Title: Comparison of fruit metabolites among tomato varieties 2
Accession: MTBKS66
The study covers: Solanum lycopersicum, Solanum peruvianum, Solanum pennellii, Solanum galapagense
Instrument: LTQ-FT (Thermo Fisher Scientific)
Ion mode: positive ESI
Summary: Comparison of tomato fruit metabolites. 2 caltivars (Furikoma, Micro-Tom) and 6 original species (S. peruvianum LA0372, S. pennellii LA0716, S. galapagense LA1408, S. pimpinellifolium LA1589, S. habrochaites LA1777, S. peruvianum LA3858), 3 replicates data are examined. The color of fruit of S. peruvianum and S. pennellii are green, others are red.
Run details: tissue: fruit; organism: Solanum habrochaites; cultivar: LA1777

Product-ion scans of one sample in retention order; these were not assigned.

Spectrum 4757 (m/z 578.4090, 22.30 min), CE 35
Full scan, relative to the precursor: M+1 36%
Strong, > 33 %: m/z 560.408
Medium, 8–33 %: m/z 255.223
Weak, ≤ 8 %: m/z 561.449

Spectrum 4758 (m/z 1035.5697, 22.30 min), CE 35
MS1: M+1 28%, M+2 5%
Strong, > 33 %: m/z 1017.498
Weak, ≤ 8 %: m/z 416.401, 417.500, 903.481

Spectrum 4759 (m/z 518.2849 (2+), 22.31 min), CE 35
Strong, > 33 %: m/z 500.147, 501.238
Medium, 8–33 %: m/z 356.117, 427.161, 436.961, 458.324, 463.549, 473.634, 508.991, 536.898, 553.362, 694.614
Weak, ≤ 8 %: m/z 317.139, 359.742, 371.395, 486.347, 537.521, 741.297

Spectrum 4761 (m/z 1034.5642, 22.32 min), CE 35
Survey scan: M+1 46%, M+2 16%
Strong, > 33 %: m/z 1016.472
Weak, ≤ 8 %: m/z 398.407, 416.441, 578.478, 902.399

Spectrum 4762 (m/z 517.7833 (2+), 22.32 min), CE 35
Strong, > 33 %: m/z 499.047
Medium, 8–33 %: m/z 355.080
Weak, ≤ 8 %: m/z 355.957, 436.597, 481.113, 500.113

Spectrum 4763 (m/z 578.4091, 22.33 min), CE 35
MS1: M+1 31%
Strong, > 33 %: m/z 560.392
Medium, 8–33 %: m/z 255.191
Weak, ≤ 8 %: m/z 561.342

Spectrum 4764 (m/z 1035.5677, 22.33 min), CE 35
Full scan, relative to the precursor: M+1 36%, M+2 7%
Strong, > 33 %: m/z 1017.482
Weak, ≤ 8 %: m/z 903.503

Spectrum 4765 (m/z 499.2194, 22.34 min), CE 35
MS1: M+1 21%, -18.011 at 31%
Strong, > 33 %: m/z 163.045, 319.130
Weak, ≤ 8 %: m/z 145.115

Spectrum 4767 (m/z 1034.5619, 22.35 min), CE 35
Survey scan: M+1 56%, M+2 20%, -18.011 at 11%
Strong, > 33 %: m/z 1016.502
Weak, ≤ 8 %: m/z 416.360, 578.464, 902.483

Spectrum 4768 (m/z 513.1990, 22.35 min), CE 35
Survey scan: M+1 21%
Strong, > 33 %: m/z 477.003, 495.060
Medium, 8–33 %: m/z 229.178, 247.263, 264.928, 458.876, 494.144, 503.486, 504.492
Weak, ≤ 8 %: m/z 351.106, 467.168

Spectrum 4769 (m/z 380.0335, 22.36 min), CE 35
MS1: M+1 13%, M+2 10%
Strong, > 33 %: m/z 311.913

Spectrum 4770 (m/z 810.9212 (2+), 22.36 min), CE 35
Strong, > 33 %: m/z 680.028, 736.316, 736.932, 788.061, 1164.514
Medium, 8–33 %: m/z 666.023, 680.882, 722.662, 727.732, 793.215, 793.942, 1065.496, 1165.541, 1221.499
Weak, ≤ 8 %: m/z 788.959, 994.349, 1066.438, 1222.543

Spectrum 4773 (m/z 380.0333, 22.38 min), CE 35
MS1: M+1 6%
Strong, > 33 %: m/z 311.918

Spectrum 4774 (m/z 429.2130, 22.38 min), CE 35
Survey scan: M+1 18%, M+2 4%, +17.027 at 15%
Strong, > 33 %: m/z 347.742, 411.320
Medium, 8–33 %: m/z 272.849, 336.225, 341.225, 342.992, 355.290, 369.404, 383.005, 385.298, 412.235, 419.758
Weak, ≤ 8 %: m/z 297.137, 299.095, 320.733, 327.069, 337.304

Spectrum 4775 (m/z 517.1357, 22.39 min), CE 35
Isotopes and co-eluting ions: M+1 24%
Strong, > 33 %: m/z 499.029
Weak, ≤ 8 %: m/z 281.160, 316.780, 337.150, 470.307

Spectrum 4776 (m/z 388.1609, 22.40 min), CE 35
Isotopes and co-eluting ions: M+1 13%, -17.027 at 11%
Strong, > 33 %: m/z 231.010, 335.010
Medium, 8–33 %: m/z 126.976, 213.083, 248.307, 249.100, 317.112, 352.990
Weak, ≤ 8 %: m/z 189.094, 266.025

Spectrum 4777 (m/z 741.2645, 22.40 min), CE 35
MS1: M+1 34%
Strong, > 33 %: m/z 722.465, 723.458
Medium, 8–33 %: m/z 579.311
Weak, ≤ 8 %: m/z 273.286, 435.225, 491.851

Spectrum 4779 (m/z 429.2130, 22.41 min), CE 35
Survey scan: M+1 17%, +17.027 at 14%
Strong, > 33 %: m/z 411.135
Medium, 8–33 %: m/z 267.040, 289.104, 318.047, 336.252, 337.291, 355.276, 383.127, 385.170, 393.075, 401.994, 412.105, 420.189
Weak, ≤ 8 %: m/z 249.187, 251.297, 306.050, 394.015, 397.148

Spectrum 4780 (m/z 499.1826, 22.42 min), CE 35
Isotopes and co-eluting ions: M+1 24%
Strong, > 33 %: m/z 163.050, 319.149
Weak, ≤ 8 %: m/z 145.147, 481.210

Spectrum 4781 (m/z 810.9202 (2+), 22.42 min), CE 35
Strong, > 33 %: m/z 679.799, 680.442, 736.302, 736.957
Medium, 8–33 %: m/z 665.743, 666.560, 722.367, 723.018, 727.709, 788.086, 793.533, 1065.436, 1164.450, 1165.447, 1221.542, 1222.553
Weak, ≤ 8 %: m/z 994.410, 1066.488

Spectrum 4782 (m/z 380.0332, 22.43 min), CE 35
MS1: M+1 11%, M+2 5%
Strong, > 33 %: m/z 311.879

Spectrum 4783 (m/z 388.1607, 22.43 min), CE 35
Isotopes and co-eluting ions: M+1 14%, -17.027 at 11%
Strong, > 33 %: m/z 231.010, 334.986
Medium, 8–33 %: m/z 127.123, 213.116, 248.112, 248.960, 317.074, 352.741
Weak, ≤ 8 %: m/z 189.133, 266.064

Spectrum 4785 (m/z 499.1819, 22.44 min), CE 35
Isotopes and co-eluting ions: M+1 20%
Strong, > 33 %: m/z 163.100, 319.203
Medium, 8–33 %: m/z 281.176, 480.830
Weak, ≤ 8 %: m/z 337.019, 370.229, 462.879

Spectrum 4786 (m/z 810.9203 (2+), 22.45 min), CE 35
Strong, > 33 %: m/z 680.065, 736.579
Medium, 8–33 %: m/z 666.013, 722.659, 737.432, 787.831, 788.557, 1164.502, 1165.519, 1221.465
Weak, ≤ 8 %: m/z 680.945, 727.721, 793.481, 994.424, 1065.467, 1222.600

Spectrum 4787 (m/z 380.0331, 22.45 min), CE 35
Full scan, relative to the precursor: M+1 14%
Strong, > 33 %: m/z 311.926

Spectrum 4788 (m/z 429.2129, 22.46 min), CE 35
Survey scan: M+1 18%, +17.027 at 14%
Strong, > 33 %: m/z 411.203
Medium, 8–33 %: m/z 203.244, 267.119, 336.388, 341.172, 355.245, 383.119, 412.356, 420.353
Weak, ≤ 8 %: m/z 156.848, 201.054, 295.078, 306.982, 339.221, 365.301, 369.192, 393.380, 405.940

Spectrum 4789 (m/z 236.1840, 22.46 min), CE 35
Strong, > 33 %: m/z 86.108, 87.159

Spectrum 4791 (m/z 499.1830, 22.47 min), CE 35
Strong, > 33 %: m/z 163.046, 319.215, 370.193, 480.969
Medium, 8–33 %: m/z 215.151, 216.082, 233.000, 234.055, 281.128, 337.029, 427.934, 444.946, 446.112, 463.273, 463.970, 481.931
Weak, ≤ 8 %: m/z 145.138, 231.261

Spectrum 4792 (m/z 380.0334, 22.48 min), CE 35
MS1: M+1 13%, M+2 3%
Strong, > 33 %: m/z 311.958

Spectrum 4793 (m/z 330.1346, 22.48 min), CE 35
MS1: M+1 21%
Strong, > 33 %: m/z 312.121

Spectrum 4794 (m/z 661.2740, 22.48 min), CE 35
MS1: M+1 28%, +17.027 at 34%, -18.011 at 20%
Strong, > 33 %: m/z 334.370, 469.177, 542.466, 583.260, 587.795, 617.348, 627.427, 643.112, 644.433
Medium, 8–33 %: m/z 395.268, 449.338, 480.434, 529.455, 530.790, 625.289, 630.337, 636.551, 641.664

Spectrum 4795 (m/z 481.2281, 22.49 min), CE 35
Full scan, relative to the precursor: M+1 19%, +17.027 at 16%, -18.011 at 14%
Strong, > 33 %: m/z 463.105
Medium, 8–33 %: m/z 215.088, 233.220, 289.114, 319.148, 419.234, 445.181
Weak, ≤ 8 %: m/z 157.088, 213.154, 231.009, 239.170, 251.051, 399.710, 437.196, 439.831

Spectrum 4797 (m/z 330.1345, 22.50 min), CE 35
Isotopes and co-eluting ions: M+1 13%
Strong, > 33 %: m/z 312.074

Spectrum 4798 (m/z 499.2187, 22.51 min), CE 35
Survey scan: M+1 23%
Strong, > 33 %: m/z 163.134, 319.057, 370.174, 464.109, 481.083
Medium, 8–33 %: m/z 215.123, 232.941, 234.019, 281.126, 352.174, 446.144, 463.191, 481.921
Weak, ≤ 8 %: m/z 231.054, 337.263, 388.768, 436.117, 445.469

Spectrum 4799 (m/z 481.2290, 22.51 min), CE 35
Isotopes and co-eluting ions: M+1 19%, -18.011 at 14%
Strong, > 33 %: m/z 463.013
Medium, 8–33 %: m/z 233.066, 426.902, 445.111
Weak, ≤ 8 %: m/z 145.191, 215.257, 231.020, 248.956, 299.134, 316.074, 319.193, 359.312, 360.983, 369.225, 419.227, 433.691, 435.053, 437.239

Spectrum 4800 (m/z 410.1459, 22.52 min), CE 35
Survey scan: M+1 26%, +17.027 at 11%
Strong, > 33 %: m/z 392.113
Medium, 8–33 %: m/z 204.124
Weak, ≤ 8 %: m/z 186.233

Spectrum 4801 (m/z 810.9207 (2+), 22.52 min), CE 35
Strong, > 33 %: m/z 679.786, 680.413, 736.287, 736.982, 788.139
Medium, 8–33 %: m/z 666.024, 722.604, 727.722, 1065.449, 1164.471, 1165.498, 1221.449
Weak, ≤ 8 %: m/z 671.336, 793.611, 802.005, 994.496, 1066.426, 1222.511

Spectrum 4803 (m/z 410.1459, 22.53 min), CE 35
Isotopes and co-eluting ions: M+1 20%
Strong, > 33 %: m/z 392.113
Medium, 8–33 %: m/z 204.103
Weak, ≤ 8 %: m/z 186.094

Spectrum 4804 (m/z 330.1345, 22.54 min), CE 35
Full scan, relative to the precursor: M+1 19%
Strong, > 33 %: m/z 312.134

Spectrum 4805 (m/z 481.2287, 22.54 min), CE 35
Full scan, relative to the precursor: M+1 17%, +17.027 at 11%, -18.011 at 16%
Strong, > 33 %: m/z 463.165
Medium, 8–33 %: m/z 215.247, 245.098, 289.094, 359.218, 360.348, 445.143, 453.915, 462.529, 464.395
Weak, ≤ 8 %: m/z 242.183, 313.056, 319.181, 323.240, 376.279, 419.245, 431.503, 443.815

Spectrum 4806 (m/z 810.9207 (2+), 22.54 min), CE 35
Strong, > 33 %: m/z 680.041, 736.566
Medium, 8–33 %: m/z 666.070, 722.584, 737.364, 787.810, 788.500, 793.146, 1164.495, 1165.516
Weak, ≤ 8 %: m/z 680.971, 727.655, 1065.481, 1221.459, 1222.523

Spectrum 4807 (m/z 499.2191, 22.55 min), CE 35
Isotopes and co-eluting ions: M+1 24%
Strong, > 33 %: m/z 163.097, 319.179, 370.188
Medium, 8–33 %: m/z 233.061, 281.181, 446.174, 463.889, 481.075, 481.942
Weak, ≤ 8 %: m/z 234.067, 251.242, 445.082, 459.413

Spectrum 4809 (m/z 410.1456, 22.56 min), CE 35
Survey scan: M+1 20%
Strong, > 33 %: m/z 392.145
Medium, 8–33 %: m/z 204.139
Weak, ≤ 8 %: m/z 186.183

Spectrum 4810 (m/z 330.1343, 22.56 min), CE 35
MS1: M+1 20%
Strong, > 33 %: m/z 312.078

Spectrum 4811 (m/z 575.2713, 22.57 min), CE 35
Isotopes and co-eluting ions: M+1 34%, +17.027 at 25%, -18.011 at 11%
Strong, > 33 %: m/z 187.091, 233.189, 251.215, 341.339, 394.812, 413.060, 538.939, 556.791, 557.438, 559.008
Medium, 8–33 %: m/z 393.123, 410.033, 411.765, 416.020, 470.198, 484.848, 513.470, 531.264

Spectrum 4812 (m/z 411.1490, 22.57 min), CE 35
Strong, > 33 %: m/z 393.162
Medium, 8–33 %: m/z 205.076
Weak, ≤ 8 %: m/z 204.116

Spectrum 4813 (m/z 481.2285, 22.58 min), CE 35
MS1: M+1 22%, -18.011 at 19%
Strong, > 33 %: m/z 435.138, 463.247
Medium, 8–33 %: m/z 205.114, 215.147, 233.208, 341.375, 359.233, 391.303, 419.193, 434.183, 439.927, 452.753
Weak, ≤ 8 %: m/z 229.153, 355.794, 361.656, 416.884, 423.519, 445.109

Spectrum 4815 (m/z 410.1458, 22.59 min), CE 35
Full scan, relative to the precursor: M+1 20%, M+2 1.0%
Strong, > 33 %: m/z 392.098
Medium, 8–33 %: m/z 204.105
Weak, ≤ 8 %: m/z 186.108

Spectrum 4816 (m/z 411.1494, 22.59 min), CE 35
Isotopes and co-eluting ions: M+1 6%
Strong, > 33 %: m/z 393.093
Medium, 8–33 %: m/z 205.218
Weak, ≤ 8 %: m/z 204.149

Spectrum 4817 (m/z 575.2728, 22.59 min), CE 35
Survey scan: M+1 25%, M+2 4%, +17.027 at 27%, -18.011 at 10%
Strong, > 33 %: m/z 187.151, 189.226, 233.174, 250.901, 393.234, 394.369, 395.425, 413.042, 556.602, 557.349, 566.327
Medium, 8–33 %: m/z 314.123, 412.407, 484.705, 521.495, 533.650, 539.181, 558.055

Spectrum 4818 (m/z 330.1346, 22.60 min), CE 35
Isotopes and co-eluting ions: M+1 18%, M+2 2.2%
Strong, > 33 %: m/z 312.190

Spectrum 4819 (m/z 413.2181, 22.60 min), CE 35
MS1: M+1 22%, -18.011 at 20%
Strong, > 33 %: m/z 395.157
Medium, 8–33 %: m/z 205.150
Weak, ≤ 8 %: m/z 187.159, 204.160, 206.155, 393.109

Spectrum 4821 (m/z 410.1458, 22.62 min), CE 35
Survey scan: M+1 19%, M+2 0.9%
Strong, > 33 %: m/z 392.136
Medium, 8–33 %: m/z 204.101
Weak, ≤ 8 %: m/z 186.204

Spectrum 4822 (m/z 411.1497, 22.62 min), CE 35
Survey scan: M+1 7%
Strong, > 33 %: m/z 393.118
Medium, 8–33 %: m/z 204.125, 205.207

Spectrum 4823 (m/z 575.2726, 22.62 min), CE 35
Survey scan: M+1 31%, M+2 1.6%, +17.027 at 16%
Strong, > 33 %: m/z 233.129, 250.929, 395.124, 413.231, 531.602, 557.073
Medium, 8–33 %: m/z 245.208, 267.000, 344.327, 357.108, 377.119, 412.224, 443.111, 483.313, 507.359, 539.341, 550.267, 556.116

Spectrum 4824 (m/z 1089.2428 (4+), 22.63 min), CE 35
Strong, > 33 %: m/z 1414.275
Medium, 8–33 %: m/z 1049.767, 1052.183, 1053.812, 1056.463, 1060.833, 1370.681, 1376.619, 1408.850
Weak, ≤ 8 %: m/z 1024.063, 1028.163, 1032.718, 1045.313, 1327.227, 1359.415, 1375.760, 1402.406, 1407.974

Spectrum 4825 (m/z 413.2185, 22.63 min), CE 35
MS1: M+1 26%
Strong, > 33 %: m/z 395.082
Medium, 8–33 %: m/z 205.183, 393.066
Weak, ≤ 8 %: m/z 204.192

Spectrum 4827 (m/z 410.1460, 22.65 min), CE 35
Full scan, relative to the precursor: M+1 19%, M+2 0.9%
Strong, > 33 %: m/z 392.095
Medium, 8–33 %: m/z 204.144
Weak, ≤ 8 %: m/z 186.202

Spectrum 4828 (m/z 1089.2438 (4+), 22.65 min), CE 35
Strong, > 33 %: m/z 1376.298, 1414.243
Medium, 8–33 %: m/z 1049.750, 1053.875, 1056.573, 1060.882, 1370.511, 1407.965, 1408.725
Weak, ≤ 8 %: m/z 1043.416, 1045.370, 1048.106, 1052.328, 1342.551, 1353.995, 1360.103, 1364.718, 1371.455

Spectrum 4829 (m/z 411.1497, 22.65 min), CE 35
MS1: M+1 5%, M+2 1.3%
Strong, > 33 %: m/z 393.141
Medium, 8–33 %: m/z 205.118
Weak, ≤ 8 %: m/z 187.119, 204.097

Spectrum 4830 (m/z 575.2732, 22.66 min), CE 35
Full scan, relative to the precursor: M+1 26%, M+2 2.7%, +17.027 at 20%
Strong, > 33 %: m/z 233.173, 241.148, 412.894, 416.345, 444.146, 445.467, 478.906, 525.572, 531.446, 539.290, 556.968
Medium, 8–33 %: m/z 204.050, 261.221, 441.101, 519.337, 526.428, 557.766, 558.535

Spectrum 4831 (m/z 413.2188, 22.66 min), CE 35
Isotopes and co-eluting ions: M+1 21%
Strong, > 33 %: m/z 395.146
Medium, 8–33 %: m/z 205.248, 393.163
Weak, ≤ 8 %: m/z 187.197, 206.154, 207.155, 377.224

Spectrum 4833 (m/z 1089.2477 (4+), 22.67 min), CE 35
Strong, > 33 %: m/z 1061.015, 1376.139, 1414.252
Medium, 8–33 %: m/z 1045.277, 1049.813, 1052.230, 1053.968, 1056.583, 1370.824, 1376.916, 1402.586, 1408.230
Weak, ≤ 8 %: m/z 1025.507, 1047.928, 1342.097, 1359.949, 1404.764, 1409.153

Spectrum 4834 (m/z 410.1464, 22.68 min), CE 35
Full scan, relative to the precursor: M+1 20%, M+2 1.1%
Strong, > 33 %: m/z 392.122
Medium, 8–33 %: m/z 204.218
Weak, ≤ 8 %: m/z 186.071

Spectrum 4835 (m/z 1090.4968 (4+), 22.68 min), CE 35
Strong, > 33 %: m/z 1057.067, 1377.026, 1414.540, 1415.274
Medium, 8–33 %: m/z 1044.142, 1045.672, 1048.744, 1050.183, 1052.612, 1054.442, 1061.321, 1365.184, 1370.953, 1377.853, 1399.409, 1401.132, 1408.633, 1409.439

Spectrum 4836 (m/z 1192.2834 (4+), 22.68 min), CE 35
Strong, > 33 %: m/z 960.607, 1062.516, 1113.127, 1148.482, 1174.559, 1505.877
Medium, 8–33 %: m/z 663.529, 685.320, 839.211, 974.636, 1020.625, 1098.225

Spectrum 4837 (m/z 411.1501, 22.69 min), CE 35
Strong, > 33 %: m/z 393.237
Medium, 8–33 %: m/z 204.126, 205.046

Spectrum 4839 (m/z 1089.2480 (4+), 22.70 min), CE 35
Strong, > 33 %: m/z 1056.673, 1060.993, 1376.595, 1414.232
Medium, 8–33 %: m/z 1036.070, 1049.558, 1052.357, 1053.936, 1332.624, 1342.216, 1365.306, 1370.558, 1402.819, 1407.788, 1408.581
Weak, ≤ 8 %: m/z 1032.771, 1045.528, 1400.158

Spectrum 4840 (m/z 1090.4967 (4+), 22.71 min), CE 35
Strong, > 33 %: m/z 1376.869, 1408.901, 1414.646
Medium, 8–33 %: m/z 1048.742, 1049.983, 1052.813, 1054.338, 1056.859, 1061.155, 1062.010, 1329.684, 1360.278, 1371.349, 1377.554, 1403.262, 1415.548
Weak, ≤ 8 %: m/z 1372.305, 1405.812

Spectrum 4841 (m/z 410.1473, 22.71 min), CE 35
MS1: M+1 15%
Strong, > 33 %: m/z 392.134
Medium, 8–33 %: m/z 204.231
Weak, ≤ 8 %: m/z 186.060

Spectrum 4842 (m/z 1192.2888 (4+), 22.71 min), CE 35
Strong, > 33 %: m/z 981.136, 1004.828, 1092.874, 1161.261, 1174.249
Medium, 8–33 %: m/z 461.065, 480.265, 534.608, 854.424, 941.538, 960.125, 1012.275, 1028.106, 1076.230, 1091.103, 1173.275, 1507.021, 1752.729

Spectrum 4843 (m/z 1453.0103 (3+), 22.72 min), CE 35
Strong, > 33 %: m/z 1408.279, 1414.026, 1414.748
Medium, 8–33 %: m/z 1364.755, 1365.436, 1370.207, 1370.821, 1376.157, 1397.351, 1399.031, 1402.327, 1404.726, 1409.016
Weak, ≤ 8 %: m/z 1333.263, 1356.135, 1358.910, 1371.508, 1393.235

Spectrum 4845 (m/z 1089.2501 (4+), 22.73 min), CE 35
Strong, > 33 %: m/z 1056.628, 1414.253
Medium, 8–33 %: m/z 1052.069, 1054.035, 1060.957, 1370.578, 1376.467, 1408.212
Weak, ≤ 8 %: m/z 1028.480, 1045.147, 1046.998, 1049.737, 1343.277, 1364.845, 1365.669, 1367.333, 1380.443, 1400.565

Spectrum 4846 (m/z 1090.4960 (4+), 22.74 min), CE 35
Strong, > 33 %: m/z 1414.738
Medium, 8–33 %: m/z 1052.596, 1054.283, 1057.023, 1061.211, 1061.819, 1370.885, 1376.899, 1377.595, 1403.187, 1408.844
Weak, ≤ 8 %: m/z 1028.707, 1050.079, 1328.940, 1339.121, 1371.972, 1375.487, 1400.737
